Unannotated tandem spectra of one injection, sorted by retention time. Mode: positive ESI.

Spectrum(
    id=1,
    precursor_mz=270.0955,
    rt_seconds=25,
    peaks={85.0310: 5, 109.0660: 3, 111.0827: 3, 115.0394: 3, 119.0372: 3, 123.0803: 4, 127.0383: 2, 136.0620: 100, 137.0472: 3, 137.0646: 11, 148.0741: 2, 152.1078: 2, 177.0889: 3, 180.0645: 6, 268.1054: 2, 270.0966: 24}
)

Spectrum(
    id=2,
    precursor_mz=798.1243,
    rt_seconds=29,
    peaks={145.0646: 2, 160.0762: 100, 161.0793: 13, 163.0756: 9, 177.1032: 19, 178.1050: 2, 180.1026: 89, 181.1062: 6, 281.0721: 1, 362.0991: 1, 365.1090: 4, 543.1250: 1, 622.0294: 14, 623.0312: 3}
)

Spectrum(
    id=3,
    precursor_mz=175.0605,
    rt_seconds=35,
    peaks={87.0075: 4, 100.0774: 2, 111.0077: 3, 116.0508: 2, 118.0649: 2, 130.0667: 14, 131.0722: 11, 133.0560: 2, 146.0722: 2, 146.0977: 2, 156.0787: 4, 158.0641: 4, 159.0685: 100, 160.0723: 9, 172.0762: 2, 173.0807: 4}
)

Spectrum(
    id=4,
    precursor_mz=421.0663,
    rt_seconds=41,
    peaks={98.9728: 4, 139.0096: 3, 150.9748: 4, 153.0234: 4, 155.0025: 22, 157.0236: 5, 158.9950: 11, 160.0744: 8, 168.9825: 6, 173.0125: 22, 174.0174: 4, 174.0912: 9, 175.0280: 4, 177.0059: 8, 185.0111: 6, 185.0381: 6, 186.0917: 35, 191.0266: 15, 194.0170: 4, 197.0142: 10, 201.0073: 33, 203.1190: 14, 213.0732: 34, 215.0205: 4, 219.0189: 26, 237.0319: 14, 243.0474: 13, 251.0451: 5, 259.0113: 7, 259.0779: 7, 259.1158: 100, 260.1203: 16, 287.0020: 4, 305.0172: 4, 317.0461: 5, 375.1306: 4}
)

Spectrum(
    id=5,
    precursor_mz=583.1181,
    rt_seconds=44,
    peaks={145.0493: 6, 155.0025: 7, 158.9975: 10, 185.0433: 14, 191.0231: 6, 201.0071: 50, 203.0529: 18, 215.0236: 6, 219.0182: 35, 233.0338: 7, 237.0303: 20, 243.0471: 5, 259.0104: 6, 261.0270: 13, 277.0248: 4, 279.0416: 5, 287.0083: 8, 289.0229: 4, 289.0596: 6, 299.0471: 6, 313.0237: 15, 315.0052: 13, 317.0546: 18, 331.0695: 7, 335.0627: 4, 359.0661: 21, 360.0677: 5, 361.0461: 11, 363.0540: 4, 365.1058: 100, 366.1067: 12, 377.0736: 4, 403.0571: 14, 421.0631: 30, 422.0771: 8, 558.0183: 11}
)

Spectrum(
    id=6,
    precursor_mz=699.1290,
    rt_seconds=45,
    peaks={169.0181: 12, 185.0136: 13, 197.0104: 18, 205.0389: 9, 215.0236: 34, 233.0302: 31, 243.0522: 12, 259.0118: 51, 268.0154: 24, 271.0470: 12, 277.0250: 33, 285.0667: 11, 289.0662: 9, 295.0358: 28, 301.0182: 10, 313.0588: 27, 315.0382: 12, 331.0754: 9, 345.0137: 12, 345.0471: 10, 357.0477: 14, 369.0426: 37, 371.0282: 15, 372.0341: 10, 373.0078: 27, 375.0551: 13, 378.0417: 21, 389.0471: 13, 405.0748: 11, 417.0710: 33, 419.0537: 13, 433.0277: 13, 443.0556: 9, 461.0615: 25, 479.0716: 100, 480.0740: 12}
)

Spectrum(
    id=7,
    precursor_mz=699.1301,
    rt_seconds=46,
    peaks={169.0193: 9, 187.0304: 10, 197.0127: 12, 215.0232: 70, 233.0325: 27, 243.0440: 9, 259.0137: 56, 265.0345: 11, 268.0182: 32, 271.0488: 15, 277.0236: 49, 289.0544: 11, 295.0357: 24, 301.0612: 15, 303.9788: 9, 313.0608: 20, 315.0380: 10, 319.0321: 12, 331.0725: 13, 333.0503: 9, 345.0125: 18, 355.0696: 11, 363.0177: 11, 369.0383: 33, 371.0310: 20, 373.0109: 13, 375.0588: 36, 389.0866: 13, 399.0565: 9, 405.0709: 16, 417.0690: 42, 419.0518: 19, 461.0549: 16, 479.0703: 100, 480.0681: 9, 481.0740: 9}
)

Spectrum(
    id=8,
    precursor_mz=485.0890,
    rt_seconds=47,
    peaks={132.9842: 7, 158.9658: 33, 161.0198: 48, 169.0206: 5, 169.0874: 5, 175.0345: 9, 191.1113: 6, 195.0157: 6, 205.0083: 73, 206.0132: 9, 209.0802: 11, 226.0848: 5, 239.0406: 8, 243.0475: 37, 259.1180: 6, 263.1216: 7, 265.0300: 100, 265.1052: 16, 265.1444: 11, 266.0335: 7, 267.1205: 55, 267.1604: 9, 268.0816: 6, 285.0568: 5, 285.0943: 8}
)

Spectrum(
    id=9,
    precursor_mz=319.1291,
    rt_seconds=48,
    peaks={100.9684: 5, 111.0035: 2, 118.9448: 2, 120.0081: 2, 131.9508: 3, 132.9570: 2, 134.0056: 2, 146.0619: 3, 160.0763: 10, 185.0794: 3, 186.0599: 2, 187.0863: 7, 188.9820: 3, 189.0027: 3, 198.0877: 2, 215.0845: 2, 216.0926: 2, 225.1022: 3, 226.1015: 3, 228.0666: 8, 229.0974: 30, 230.1009: 3, 239.0821: 7, 240.0874: 6, 241.1005: 3, 244.1123: 3, 253.0979: 11, 254.1025: 2, 255.1159: 2, 257.0928: 49, 258.0979: 5, 271.1122: 4, 283.1070: 5, 301.1179: 100, 302.1207: 16, 319.1298: 8}
)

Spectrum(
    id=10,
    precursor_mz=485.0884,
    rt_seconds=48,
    peaks={129.0179: 6, 132.9873: 9, 133.0222: 5, 136.0669: 4, 157.0199: 6, 158.9674: 40, 161.0170: 28, 170.9680: 5, 175.0340: 11, 177.0073: 4, 179.1037: 6, 203.0323: 7, 205.0080: 47, 209.0784: 12, 209.1206: 5, 215.9800: 4, 229.9882: 5, 231.0857: 4, 243.0488: 28, 259.1139: 5, 263.1260: 5, 265.0291: 100, 265.1052: 19, 265.1453: 9, 266.0306: 11, 267.1204: 61, 267.1591: 7, 268.1203: 5, 269.1389: 6, 271.0747: 5, 285.0906: 5, 296.0328: 5}
)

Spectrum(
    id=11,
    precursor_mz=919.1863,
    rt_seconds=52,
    peaks={215.0214: 2, 233.0334: 2, 243.0495: 5, 257.0340: 1, 259.0135: 5, 277.0258: 2, 295.0454: 1, 301.0646: 2, 313.0569: 5, 315.0464: 2, 319.0338: 5, 331.0711: 4, 343.0636: 1, 355.0664: 2, 357.0395: 1, 365.1077: 2, 371.0287: 3, 372.0311: 2, 375.0578: 6, 393.0679: 2, 399.0530: 1, 405.0726: 6, 417.0709: 16, 418.0738: 2, 419.0491: 7, 433.0272: 2, 435.0834: 3, 443.0527: 2, 461.0583: 13, 462.0658: 3, 463.0682: 2, 479.0013: 1, 479.0719: 100, 480.0736: 22, 481.0778: 5, 483.0675: 1}
)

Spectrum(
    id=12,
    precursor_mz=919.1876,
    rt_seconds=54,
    peaks={215.0247: 3, 233.0364: 2, 243.0476: 2, 259.0124: 2, 277.0228: 2, 283.0494: 2, 295.0360: 3, 301.0593: 1, 313.0540: 2, 319.0379: 2, 331.0695: 4, 337.0450: 2, 345.0126: 2, 345.0497: 1, 371.0306: 3, 373.0068: 2, 375.0609: 8, 389.0446: 1, 389.0789: 2, 393.0703: 2, 399.0547: 1, 405.0714: 2, 417.0707: 15, 418.0712: 3, 419.0517: 8, 433.0353: 2, 435.0802: 3, 443.0547: 2, 461.0602: 13, 462.0614: 2, 479.0713: 100, 480.0747: 18, 481.0755: 4, 483.0695: 2, 501.0602: 1, 699.1287: 2}
)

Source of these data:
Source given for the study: food metagenome
MS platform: maXis
Preparation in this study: Ethanol extraction; C18 reversed-phase UHPLC; Bruker maXis Impact QTOF, positive polarity, LC-MS and LC-MS/MS.
Material: food
Extract: ethanol
Food: Plantain
Setting: Amazon food
Method: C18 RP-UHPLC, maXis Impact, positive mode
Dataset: UrbanizationGradient Foods
Keywords: food, amazon
Repository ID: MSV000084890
